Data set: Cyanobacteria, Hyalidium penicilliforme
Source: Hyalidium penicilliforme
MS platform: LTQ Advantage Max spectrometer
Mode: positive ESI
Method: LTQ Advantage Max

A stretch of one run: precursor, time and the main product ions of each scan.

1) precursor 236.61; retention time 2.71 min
* 231.781; 903
* 231.088; 503
* 222.109; 410
* 221.085; 205
* 219.145; 225
* 218.078; 802
* 213.784; 999
* 213.011; 784
* 209.020; 235
* 207.096; 154
* 205.186; 145
* 204.101; 158
* 190.117; 134
* 180.176; 210
* 176.155; 136
* 162.149; 127
* 144.073; 301
* 135.000; 144

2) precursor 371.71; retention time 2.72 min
* 369.723; 999
* 368.747; 309
* 364.796; 107
* 356.211; 83
* 354.222; 324
* 353.267; 754
* 350.263; 64
* 347.852; 118
* 342.414; 134
* 339.020; 92
* 336.172; 84
* 328.770; 152
* 328.057; 102
* 327.247; 45
* 311.293; 49
* 294.200; 44
* 292.760; 45
* 146.868; 58

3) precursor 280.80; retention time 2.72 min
* 263.201; 429
* 262.270; 999
* 260.796; 290
* 258.072; 335
* 257.313; 672
* 250.276; 289
* 249.229; 738
* 248.188; 726
* 239.073; 219
* 237.129; 259
* 236.101; 322
* 229.861; 214
* 222.865; 228
* 221.108; 571
* 218.039; 402
* 206.209; 464
* 199.206; 258
* 193.249; 216

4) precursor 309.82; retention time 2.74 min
* 304.668; 130
* 301.873; 128
* 300.849; 533
* 299.361; 174
* 298.091; 155
* 292.157; 813
* 291.136; 999
* 286.806; 270
* 283.999; 128
* 278.208; 506
* 277.303; 129
* 264.080; 748
* 263.116; 283
* 243.976; 232
* 236.239; 179
* 231.012; 162
* 169.178; 123
* 160.061; 135

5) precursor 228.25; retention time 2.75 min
* 222.780; 104
* 213.847; 42
* 210.225; 117
* 196.041; 34
* 172.060; 29
* 167.951; 31
* 162.962; 20
* 158.125; 27
* 153.004; 31
* 150.865; 24
* 141.995; 999
* 136.142; 22
* 134.911; 28
* 96.043; 57

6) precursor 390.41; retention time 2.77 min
* 384.977; 360
* 383.786; 146
* 382.466; 25
* 367.679; 999

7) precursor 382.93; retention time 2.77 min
* 371.841; 375
* 365.049; 999
* 363.909; 928
* 358.994; 502
* 351.046; 438
* 349.954; 603
* 347.323; 291
* 346.674; 521
* 341.950; 178
* 340.938; 294
* 339.405; 282
* 336.910; 313
* 324.037; 183
* 318.682; 174
* 307.172; 196
* 306.035; 190
* 253.874; 263
* 251.063; 267

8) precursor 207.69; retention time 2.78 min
* 202.904; 999
* 202.255; 185
* 194.972; 115
* 194.146; 102
* 189.049; 531
* 184.954; 303
* 180.148; 623
* 165.134; 109
* 162.989; 101
* 148.999; 382
* 148.067; 449
* 137.129; 97
* 131.036; 960
* 123.063; 103
* 108.913; 110
* 103.017; 105
* 95.065; 150
* 80.941; 331

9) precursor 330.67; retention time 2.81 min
* 325.313; 209
* 324.331; 98
* 321.968; 93
* 320.991; 74
* 315.745; 99
* 312.755; 96
* 312.074; 106
* 307.808; 272
* 306.709; 227
* 303.026; 75
* 301.704; 154
* 298.032; 195
* 284.172; 194
* 269.834; 109
* 236.976; 999
* 230.929; 114
* 230.146; 95
* 213.791; 125

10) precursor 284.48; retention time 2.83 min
* 275.144; 141
* 274.147; 165
* 270.100; 999
* 266.190; 655
* 262.977; 152
* 261.770; 204
* 260.772; 926
* 260.021; 139
* 256.241; 575
* 251.984; 178
* 248.091; 144
* 238.111; 165
* 225.939; 194
* 222.911; 165
* 207.916; 227
* 166.179; 395
* 119.947; 250
* 111.961; 153

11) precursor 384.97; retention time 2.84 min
* 379.879; 291
* 378.746; 288
* 376.344; 397
* 372.668; 505
* 367.332; 699
* 366.116; 765
* 361.875; 999
* 361.084; 513
* 358.662; 251
* 355.918; 235
* 355.192; 461
* 352.078; 267
* 344.729; 411
* 335.217; 298
* 326.402; 785
* 324.216; 408
* 308.943; 256
* 305.086; 234

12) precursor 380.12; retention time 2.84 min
* 374.191; 405
* 371.115; 434
* 369.967; 328
* 362.105; 440
* 356.978; 999
* 352.355; 449
* 348.954; 546
* 347.965; 705
* 338.297; 366
* 336.367; 283
* 329.836; 413
* 320.375; 680
* 305.867; 448
* 304.226; 276
* 303.255; 642
* 302.248; 410
* 266.330; 275
* 261.770; 360

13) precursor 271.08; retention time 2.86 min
* 261.947; 218
* 256.731; 297
* 255.858; 74
* 254.002; 107
* 252.959; 403
* 248.813; 68
* 247.771; 999
* 243.086; 110
* 239.075; 214
* 235.086; 77
* 225.116; 155
* 215.242; 101
* 210.922; 90
* 200.778; 100
* 189.197; 70
* 187.226; 102
* 175.003; 81
* 147.079; 122

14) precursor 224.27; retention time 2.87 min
* 218.751; 999
* 218.121; 167
* 206.004; 234
* 201.028; 229
* 188.092; 184
* 168.050; 129
* 165.103; 119
* 143.127; 205
* 140.036; 227
* 134.024; 128
* 125.021; 730
* 117.012; 150
* 114.021; 372
* 109.017; 112
* 96.889; 599
* 90.948; 180
* 81.050; 217
* 78.997; 112

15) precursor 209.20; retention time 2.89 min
* 204.916; 264
* 200.163; 149
* 199.144; 175
* 196.981; 89
* 192.163; 685
* 191.005; 999
* 186.000; 146
* 184.938; 97
* 180.945; 321
* 167.050; 286
* 163.029; 77
* 153.020; 106
* 149.960; 146
* 149.032; 222
* 139.021; 128
* 132.994; 78
* 131.997; 193
* 130.944; 115

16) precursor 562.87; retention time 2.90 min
* 556.907; 144
* 555.928; 102
* 544.623; 97
* 543.937; 100
* 539.740; 999
* 538.997; 143
* 537.030; 69
* 533.587; 73
* 531.140; 106
* 526.776; 874
* 517.733; 73
* 498.562; 71
* 497.174; 75
* 490.674; 66
* 447.835; 72
* 406.898; 300
* 365.137; 752
* 347.085; 140

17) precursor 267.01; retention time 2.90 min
* 262.199; 308
* 260.719; 409
* 251.801; 517
* 249.237; 678
* 243.764; 283
* 239.148; 715
* 235.248; 725
* 230.967; 254
* 221.104; 216
* 218.794; 230
* 211.158; 238
* 208.948; 999
* 207.090; 273
* 197.800; 207
* 165.132; 386
* 159.190; 200
* 147.056; 304
* 121.022; 231

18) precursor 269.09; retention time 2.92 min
* 260.199; 97
* 258.275; 278
* 256.909; 114
* 256.023; 86
* 255.256; 142
* 252.217; 92
* 251.049; 999
* 245.727; 653
* 242.144; 108
* 241.119; 612
* 237.111; 378
* 233.209; 209
* 219.056; 91
* 213.186; 261
* 205.166; 204
* 199.142; 155
* 191.055; 85
* 158.925; 176

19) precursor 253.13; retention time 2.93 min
* 244.770; 59
* 234.932; 999
* 234.270; 53
* 233.224; 96
* 229.820; 70
* 225.099; 439
* 223.152; 41
* 220.955; 146
* 216.992; 107
* 215.220; 42
* 211.170; 52
* 207.099; 106
* 197.175; 71
* 193.027; 64
* 186.848; 63
* 175.026; 39
* 147.080; 44
* 135.013; 55

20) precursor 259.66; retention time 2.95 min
* 242.162; 123
* 241.078; 224
* 236.770; 75
* 232.201; 32
* 228.064; 44
* 227.160; 55
* 213.072; 64
* 201.215; 43
* 200.112; 100
* 199.174; 34
* 189.204; 73
* 171.126; 102
* 129.978; 59
* 129.007; 155
* 112.988; 57
* 112.062; 999
* 94.041; 32
* 84.041; 45

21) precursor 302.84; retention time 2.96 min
* 296.867; 57
* 293.730; 40
* 288.838; 56
* 288.127; 122
* 285.091; 361
* 284.229; 125
* 280.040; 57
* 275.105; 44
* 270.945; 70
* 266.846; 68
* 264.018; 126
* 259.229; 37
* 256.231; 50
* 244.006; 999
* 215.136; 40
* 213.976; 41
* 158.097; 124
* 144.184; 39

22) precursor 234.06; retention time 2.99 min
* 230.967; 243
* 228.921; 225
* 219.095; 119
* 218.124; 320
* 216.190; 212
* 210.953; 581
* 206.132; 264
* 204.956; 139
* 202.100; 243
* 198.138; 137
* 190.229; 245
* 188.008; 553
* 178.128; 98
* 174.943; 244
* 174.031; 213
* 150.846; 104
* 136.115; 120
* 104.934; 999

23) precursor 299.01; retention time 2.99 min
* 293.145; 326
* 289.878; 330
* 281.224; 983
* 278.886; 153
* 278.133; 257
* 275.777; 622
* 270.831; 195
* 268.185; 234
* 267.054; 576
* 263.080; 335
* 240.809; 259
* 238.272; 341
* 222.854; 999
* 222.111; 321
* 221.033; 261
* 212.775; 173
* 205.065; 341
* 203.000; 160

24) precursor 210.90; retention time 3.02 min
* 205.770; 200
* 198.784; 398
* 192.995; 426
* 190.896; 409
* 183.104; 983
* 178.815; 141
* 175.055; 134
* 168.900; 238
* 165.147; 241
* 162.985; 250
* 155.000; 999
* 145.051; 124
* 141.011; 125
* 135.135; 129
* 122.970; 126
* 120.932; 165
* 95.104; 399
* 80.954; 419

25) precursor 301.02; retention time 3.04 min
* 298.097; 149
* 295.904; 247
* 294.882; 348
* 283.066; 999
* 277.785; 648
* 277.014; 265
* 273.017; 205
* 268.984; 611
* 254.969; 387
* 243.079; 165
* 238.780; 180
* 237.177; 167
* 230.959; 136
* 215.261; 198
* 207.160; 210
* 191.228; 201
* 158.038; 323
* 145.015; 142

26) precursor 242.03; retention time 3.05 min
* 236.734; 122
* 236.058; 178
* 232.941; 64
* 229.743; 145
* 224.092; 999
* 217.919; 79
* 214.939; 78
* 214.085; 125
* 213.007; 61
* 207.241; 48
* 201.946; 65
* 199.204; 77
* 198.100; 62
* 182.988; 64
* 182.085; 49
* 156.144; 175
* 115.892; 66
* 114.038; 449

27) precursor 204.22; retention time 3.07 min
* 200.982; 20
* 199.954; 42
* 194.887; 40
* 193.112; 377
* 192.146; 192
* 189.146; 23
* 186.163; 56
* 175.979; 999
* 174.057; 27
* 172.143; 119
* 158.065; 227
* 145.049; 22
* 127.859; 38

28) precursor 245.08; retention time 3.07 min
* 241.880; 526
* 239.769; 418
* 239.069; 999
* 232.758; 116
* 230.808; 688
* 230.083; 652
* 226.995; 166
* 217.002; 497
* 212.944; 121
* 209.102; 105
* 202.799; 342
* 199.178; 656
* 187.141; 277
* 185.105; 210
* 174.982; 127
* 172.939; 185
* 150.883; 229
* 86.073; 174

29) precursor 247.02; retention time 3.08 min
* 241.240; 999
* 237.140; 75
* 235.092; 70
* 231.763; 133
* 229.030; 286
* 218.776; 496
* 218.140; 77
* 211.168; 120
* 204.924; 124
* 204.122; 57
* 203.219; 372
* 200.875; 498
* 188.949; 89
* 187.102; 141
* 177.179; 57
* 172.961; 74
* 160.930; 67
* 127.148; 54

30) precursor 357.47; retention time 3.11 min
* 339.047; 65
* 333.744; 29
* 298.074; 133
* 293.277; 23
* 286.122; 89
* 268.081; 69
* 267.207; 27
* 255.172; 121
* 254.146; 999
* 241.914; 32
* 237.161; 25
* 225.132; 104
* 224.052; 55
* 223.065; 35
* 222.167; 27
* 212.147; 36
* 198.073; 36
* 155.903; 44

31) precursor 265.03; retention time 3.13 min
* 250.733; 127
* 236.901; 832
* 235.161; 177
* 234.183; 171
* 233.106; 736
* 229.033; 93
* 226.114; 172
* 219.001; 120
* 217.097; 99
* 196.097; 135
* 183.993; 999
* 174.990; 161
* 168.088; 99
* 166.021; 178
* 159.006; 123
* 144.900; 266
* 141.044; 123
* 84.025; 179

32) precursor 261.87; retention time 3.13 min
* 249.951; 334
* 247.278; 105
* 246.009; 172
* 244.102; 494
* 243.207; 999
* 238.269; 109
* 233.028; 522
* 230.249; 299
* 221.849; 115
* 215.136; 145
* 202.155; 398
* 187.113; 123
* 179.168; 209
* 173.075; 132
* 161.031; 215
* 113.080; 110
* 104.986; 199
* 85.076; 139

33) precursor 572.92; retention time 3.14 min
* 567.029; 268
* 559.256; 226
* 555.920; 253
* 554.680; 190
* 549.935; 187
* 549.007; 529
* 543.383; 165
* 542.077; 151
* 535.287; 252
* 526.889; 999
* 525.940; 423
* 519.022; 142
* 512.554; 137
* 495.530; 240
* 459.064; 151
* 457.099; 189
* 406.911; 239
* 365.253; 468

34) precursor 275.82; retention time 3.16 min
* 266.700; 415
* 261.286; 350
* 260.236; 409
* 258.151; 666
* 257.189; 479
* 252.996; 545
* 252.228; 399
* 248.246; 268
* 246.733; 796
* 243.787; 342
* 230.232; 207
* 215.140; 687
* 201.010; 185
* 200.169; 243
* 174.895; 213
* 157.969; 154
* 128.093; 156
* 116.096; 999

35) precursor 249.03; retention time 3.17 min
* 240.945; 48
* 231.144; 399
* 219.060; 310
* 213.098; 48
* 206.978; 121
* 203.256; 152
* 201.042; 96
* 200.232; 40
* 193.034; 45
* 188.993; 999
* 176.818; 196
* 172.858; 141
* 172.222; 56
* 161.082; 40
* 159.037; 138
* 153.148; 44
* 142.915; 43
* 128.898; 41

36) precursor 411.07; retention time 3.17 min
* 405.688; 25
* 404.897; 83
* 403.990; 42
* 387.660; 152
* 382.850; 22
* 382.147; 24
* 380.965; 27
* 365.070; 999
* 364.388; 97
* 334.830; 150
* 334.169; 40
* 316.788; 38
* 304.734; 300
* 303.818; 22
* 274.827; 44
* 256.859; 20
* 249.045; 60
* 245.090; 270

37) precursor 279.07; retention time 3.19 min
* 273.724; 91
* 273.078; 139
* 270.075; 109
* 268.166; 192
* 265.280; 61
* 264.259; 161
* 263.096; 107
* 261.168; 507
* 255.732; 640
* 249.009; 208
* 247.116; 366
* 246.183; 61
* 233.219; 145
* 223.151; 58
* 204.861; 999
* 204.198; 190
* 202.995; 45
* 149.068; 213

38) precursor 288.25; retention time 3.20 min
* 282.689; 77
* 281.901; 116
* 279.209; 186
* 276.077; 94
* 273.976; 999
* 270.190; 248
* 256.187; 215
* 250.108; 93
* 242.295; 69
* 230.032; 762
* 227.951; 176
* 209.154; 123
* 208.183; 267
* 193.960; 272
* 186.078; 102
* 176.955; 73
* 130.983; 88
* 103.014; 67

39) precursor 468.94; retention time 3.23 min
* 463.380; 35
* 462.522; 106
* 461.868; 76
* 461.177; 78
* 460.218; 35
* 445.734; 999
* 445.097; 107

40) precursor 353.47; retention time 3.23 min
* 347.979; 521
* 346.803; 311
* 345.272; 176
* 344.139; 160
* 338.935; 163
* 336.075; 324
* 335.203; 417
* 334.085; 201
* 330.912; 550
* 329.773; 999
* 328.934; 501
* 327.812; 340
* 325.098; 217
* 316.667; 167
* 313.790; 203
* 310.377; 184
* 292.359; 176
* 274.226; 144

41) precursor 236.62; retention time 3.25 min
* 229.786; 365
* 226.809; 155
* 222.930; 136
* 222.217; 170
* 219.157; 105
* 218.154; 728
* 213.849; 999
* 212.861; 733
* 211.792; 115
* 199.996; 130
* 181.106; 138
* 166.175; 114
* 161.064; 294
* 159.081; 109
* 144.108; 349
* 141.141; 140
* 125.158; 108
* 100.047; 311

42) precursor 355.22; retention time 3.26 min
* 340.286; 108
* 336.967; 176
* 333.781; 93
* 332.862; 241
* 331.689; 999
* 330.878; 238
* 326.958; 307
* 326.208; 278
* 325.004; 118
* 296.193; 95
* 294.897; 104
* 284.884; 166
* 277.085; 83
* 274.167; 296
* 273.258; 541
* 258.797; 87
* 220.083; 109
* 183.975; 122

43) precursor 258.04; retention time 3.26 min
* 248.963; 93
* 247.959; 64
* 244.975; 82
* 240.110; 453
* 234.816; 999
* 234.041; 400
* 231.812; 193
* 230.051; 140
* 222.269; 65
* 217.069; 69
* 207.977; 63
* 201.965; 107
* 201.156; 55
* 200.084; 118
* 199.249; 169
* 182.978; 115
* 181.897; 151
* 104.906; 45

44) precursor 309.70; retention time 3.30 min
* 307.993; 339
* 304.810; 276
* 303.990; 288
* 300.287; 333
* 298.846; 372
* 292.308; 409
* 289.799; 243
* 286.885; 371
* 285.709; 621
* 281.910; 323
* 278.302; 644
* 274.158; 495
* 264.115; 999
* 252.838; 316
* 249.825; 442
* 213.924; 249
* 195.098; 468
* 174.998; 457

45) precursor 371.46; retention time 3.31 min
* 369.419; 596
* 367.432; 94
* 366.222; 123
* 365.341; 153
* 355.022; 54
* 354.182; 335
* 353.173; 999
* 351.939; 55
* 347.739; 146
* 346.773; 49
* 342.783; 114
* 338.667; 122
* 324.858; 93
* 312.706; 76
* 312.077; 54
* 310.714; 90
* 309.772; 73
* 290.170; 75

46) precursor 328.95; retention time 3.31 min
* 322.887; 210
* 320.107; 131
* 314.294; 195
* 310.678; 951
* 309.709; 170
* 305.877; 999
* 305.171; 402
* 300.791; 733
* 299.841; 209
* 297.087; 403
* 293.080; 237
* 283.217; 414
* 264.092; 334
* 252.826; 268
* 247.824; 149
* 229.955; 208
* 211.834; 767
* 211.189; 270

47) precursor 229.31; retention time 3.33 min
* 220.103; 189
* 218.864; 92
* 218.082; 74
* 211.046; 300
* 205.763; 174
* 200.849; 178
* 197.083; 72
* 192.961; 107
* 185.124; 82
* 183.102; 110
* 169.063; 81
* 152.871; 477
* 152.176; 137
* 151.017; 181
* 143.080; 220
* 141.999; 83
* 135.013; 999
* 129.937; 72

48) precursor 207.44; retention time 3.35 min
* 204.204; 222
* 196.830; 601
* 196.226; 256
* 190.202; 388
* 189.167; 999
* 180.079; 264
* 178.843; 640
* 164.998; 419
* 150.967; 651
* 149.096; 413
* 137.181; 387
* 133.000; 432
* 130.983; 378
* 123.039; 247
* 111.008; 234
* 109.057; 359
* 94.928; 520
* 80.989; 421

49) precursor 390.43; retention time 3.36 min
* 385.134; 225
* 383.703; 67
* 382.757; 35
* 381.710; 37
* 372.031; 25
* 367.716; 999
* 291.263; 29

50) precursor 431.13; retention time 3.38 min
* 425.458; 233
* 424.309; 256
* 423.303; 392
* 413.169; 716
* 412.246; 321
* 408.744; 289
* 407.882; 999
* 407.177; 753
* 402.880; 137
* 399.119; 275
* 394.862; 218
* 387.183; 133
* 385.168; 481
* 380.135; 132
* 370.332; 130
* 361.853; 150
* 344.876; 142
* 314.092; 137

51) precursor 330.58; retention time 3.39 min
* 322.910; 74
* 313.055; 81
* 312.104; 344
* 310.758; 103
* 307.716; 109
* 306.974; 78
* 299.354; 94
* 298.093; 116
* 294.056; 82
* 284.066; 111
* 270.838; 78
* 253.880; 101
* 253.120; 91
* 237.078; 999
* 229.284; 79
* 217.114; 93
* 213.864; 225
* 195.133; 80

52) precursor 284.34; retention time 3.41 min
* 274.731; 308
* 270.058; 230
* 266.096; 601
* 261.707; 259
* 260.771; 794
* 256.201; 243
* 252.777; 220
* 252.136; 393
* 248.038; 167
* 246.174; 151
* 237.747; 157
* 224.921; 141
* 223.797; 191
* 222.949; 184
* 208.821; 155
* 166.074; 999
* 120.008; 333
* 112.031; 370

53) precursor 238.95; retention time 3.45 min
* 237.268; 85
* 236.231; 106
* 233.938; 551
* 233.183; 386
* 228.939; 97
* 220.996; 999
* 211.039; 222
* 203.075; 78
* 194.026; 187
* 193.068; 105
* 191.124; 52
* 184.790; 154
* 179.159; 288
* 160.959; 144
* 158.095; 89
* 142.988; 170
* 140.983; 61
* 121.988; 63

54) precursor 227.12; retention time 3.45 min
* 213.183; 85
* 212.119; 78
* 209.047; 999
* 203.990; 170
* 199.104; 257
* 195.039; 287
* 191.107; 844
* 186.111; 114
* 185.174; 169
* 171.108; 73
* 163.185; 72
* 149.105; 194
* 135.079; 240
* 121.055; 292
* 110.959; 82
* 109.068; 194
* 94.971; 232
* 81.048; 86

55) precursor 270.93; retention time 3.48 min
* 261.800; 532
* 259.004; 300
* 256.864; 430
* 255.984; 467
* 254.295; 428
* 250.785; 656
* 242.044; 626
* 239.054; 449
* 225.095; 246
* 215.193; 410
* 213.101; 584
* 201.119; 291
* 194.765; 999
* 189.161; 461
* 174.907; 302
* 173.113; 292
* 159.091; 437
* 123.059; 336

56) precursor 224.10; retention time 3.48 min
* 221.237; 213
* 217.866; 337
* 212.252; 280
* 210.031; 238
* 206.050; 816
* 200.833; 999
* 195.951; 439
* 193.004; 229
* 191.827; 330
* 187.999; 801
* 177.996; 218
* 168.114; 355
* 162.130; 267
* 124.942; 718
* 117.000; 724
* 114.006; 360
* 96.920; 611
* 81.004; 228

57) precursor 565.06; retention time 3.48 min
* 559.363; 126
* 558.430; 141
* 555.062; 72
* 546.668; 81
* 546.001; 84
* 541.820; 999
* 541.033; 227
* 536.063; 69
* 532.256; 89
* 528.753; 139
* 526.700; 537
* 518.975; 67
* 468.026; 64
* 408.994; 94
* 406.765; 125
* 367.120; 368
* 365.025; 639
* 347.125; 101

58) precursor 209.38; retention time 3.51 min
* 205.776; 101
* 203.008; 99
* 200.239; 123
* 192.082; 190
* 190.951; 999
* 186.004; 100
* 181.123; 280
* 172.974; 203
* 167.113; 358
* 166.201; 91
* 153.178; 79
* 151.139; 160
* 149.023; 285
* 125.147; 79
* 113.072; 87
* 109.061; 125
* 104.882; 87
* 88.916; 80

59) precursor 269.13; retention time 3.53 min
* 265.156; 226
* 258.036; 257
* 249.277; 446
* 245.822; 823
* 245.189; 342
* 243.021; 214
* 242.062; 174
* 240.966; 999
* 233.202; 250
* 232.264; 433
* 227.083; 236
* 223.133; 187
* 214.016; 164
* 213.148; 339
* 209.213; 263
* 204.998; 470
* 199.185; 669
* 172.909; 184

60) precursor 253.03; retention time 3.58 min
* 251.003; 35
* 239.236; 31
* 235.027; 999
* 230.033; 42
* 226.062; 55
* 225.014; 170
* 223.061; 54
* 221.160; 84
* 217.925; 27
* 217.207; 84
* 214.796; 75
* 211.146; 35
* 207.243; 171
* 191.942; 25
* 188.906; 35
* 155.090; 35
* 146.963; 49
* 84.907; 29

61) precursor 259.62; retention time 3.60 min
* 242.113; 110
* 241.157; 284
* 230.966; 46
* 218.222; 29
* 214.153; 30
* 213.136; 90
* 201.119; 39
* 200.122; 157
* 195.079; 56
* 189.114; 156
* 172.219; 43
* 171.161; 60
* 130.010; 46
* 129.068; 229
* 113.070; 28
* 111.992; 999
* 94.018; 33
* 84.000; 98

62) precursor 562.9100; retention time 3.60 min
* 559.612; 45
* 556.739; 152
* 544.945; 59
* 539.838; 977
* 539.207; 588
* 537.993; 48
* 535.005; 62
* 530.179; 51
* 526.925; 863
* 526.160; 205
* 520.323; 52
* 517.310; 49
* 502.398; 51
* 466.828; 44
* 461.994; 44
* 407.003; 293
* 365.082; 999
* 346.995; 93

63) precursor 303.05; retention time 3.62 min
* 288.188; 67
* 285.208; 999
* 284.153; 43
* 275.019; 52
* 267.120; 53
* 264.127; 69
* 259.209; 123
* 257.018; 31
* 244.146; 701
* 242.957; 72
* 242.220; 60
* 241.154; 42
* 228.933; 31
* 222.100; 31
* 215.133; 79
* 208.875; 54
* 158.028; 59
* 144.076; 209

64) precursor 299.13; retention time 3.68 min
* 293.333; 112
* 289.995; 193
* 283.961; 44
* 282.016; 74
* 280.940; 999
* 275.704; 281
* 270.863; 165
* 267.105; 383
* 262.924; 64
* 255.979; 110
* 253.304; 61
* 222.773; 179
* 221.871; 157
* 220.962; 88
* 211.097; 50
* 205.040; 110
* 197.215; 44
* 152.100; 112

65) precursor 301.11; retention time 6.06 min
* 292.067; 488
* 283.972; 111
* 283.221; 999
* 282.219; 242
* 273.314; 370
* 267.239; 196
* 265.030; 496
* 259.016; 231
* 255.115; 562
* 251.041; 180
* 244.743; 211
* 236.836; 145
* 230.180; 242
* 218.838; 221
* 213.102; 103
* 177.151; 95
* 165.073; 106
* 126.905; 124

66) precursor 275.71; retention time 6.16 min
* 258.309; 857
* 257.243; 999
* 254.896; 105
* 246.854; 186
* 243.301; 154
* 234.969; 272
* 231.980; 406
* 231.156; 129
* 220.013; 143
* 215.020; 390
* 190.776; 117
* 189.148; 220
* 187.201; 179
* 181.109; 205
* 137.084; 107
* 132.837; 155
* 105.012; 328
* 94.911; 102

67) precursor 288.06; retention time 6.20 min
* 270.158; 692
* 268.993; 132
* 265.075; 223
* 260.142; 820
* 257.995; 130
* 255.983; 256
* 252.196; 340
* 242.239; 360
* 221.265; 194
* 213.217; 317
* 190.237; 125
* 186.904; 446
* 177.055; 999
* 174.970; 164
* 121.873; 157
* 120.885; 116
* 108.941; 119
* 92.943; 143

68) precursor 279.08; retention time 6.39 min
* 275.211; 53
* 264.924; 47
* 264.102; 34
* 263.149; 33
* 261.181; 353
* 251.280; 112
* 247.016; 184
* 243.089; 114
* 222.878; 53
* 221.033; 52
* 219.145; 134
* 204.041; 576
* 186.026; 81
* 175.166; 62
* 160.888; 54
* 148.971; 999
* 134.851; 54
* 120.089; 138

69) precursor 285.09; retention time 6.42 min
* 270.928; 999
* 270.156; 207
* 269.045; 69
* 267.164; 765
* 260.997; 52
* 257.324; 40
* 252.953; 406
* 249.023; 224
* 243.013; 99
* 239.149; 74
* 223.119; 606
* 205.176; 149
* 197.188; 112
* 186.940; 108
* 175.178; 50
* 127.099; 54
* 121.101; 57
* 115.914; 124

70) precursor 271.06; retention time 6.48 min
* 254.012; 80
* 253.036; 459
* 243.042; 187
* 238.985; 999
* 235.232; 58
* 233.032; 57
* 229.088; 124
* 220.183; 70
* 215.172; 246
* 201.170; 114
* 199.103; 78
* 191.027; 77
* 187.176; 134
* 175.134; 292
* 169.012; 90
* 161.176; 134
* 148.940; 184
* 147.004; 175

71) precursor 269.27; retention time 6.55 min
* 251.013; 999
* 241.224; 460
* 237.182; 348
* 233.233; 249
* 226.982; 159
* 223.241; 207
* 219.005; 94
* 215.158; 165
* 213.201; 68
* 205.219; 691
* 199.177; 75
* 159.063; 70
* 154.815; 90
* 149.142; 117
* 135.101; 124
* 123.160; 81
* 96.870; 93
* 94.975; 85

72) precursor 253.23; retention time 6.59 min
* 247.223; 93
* 244.176; 52
* 235.182; 999
* 225.984; 77
* 225.082; 238
* 221.036; 93
* 217.222; 278
* 210.208; 38
* 207.023; 60
* 196.989; 128
* 195.922; 45
* 194.945; 275
* 192.953; 114
* 189.112; 48
* 176.889; 61
* 147.132; 51
* 132.896; 114
* 127.089; 40

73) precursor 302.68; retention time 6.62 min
* 285.106; 999
* 284.032; 473
* 271.164; 103
* 270.269; 78
* 266.792; 154
* 258.063; 85
* 257.210; 132
* 256.132; 171
* 244.092; 82
* 243.178; 74
* 242.238; 185
* 235.102; 71
* 227.077; 127
* 224.822; 109
* 208.794; 181
* 199.003; 71
* 194.962; 126
* 153.002; 105

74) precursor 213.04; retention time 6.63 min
* 195.766; 57
* 195.026; 999
* 181.103; 172
* 177.132; 396
* 171.022; 93
* 168.980; 59
* 167.057; 241
* 164.914; 42
* 156.990; 133
* 155.124; 67
* 154.028; 40
* 152.961; 118
* 149.011; 92
* 129.124; 65
* 126.993; 57
* 96.900; 50
* 95.060; 142
* 85.031; 69
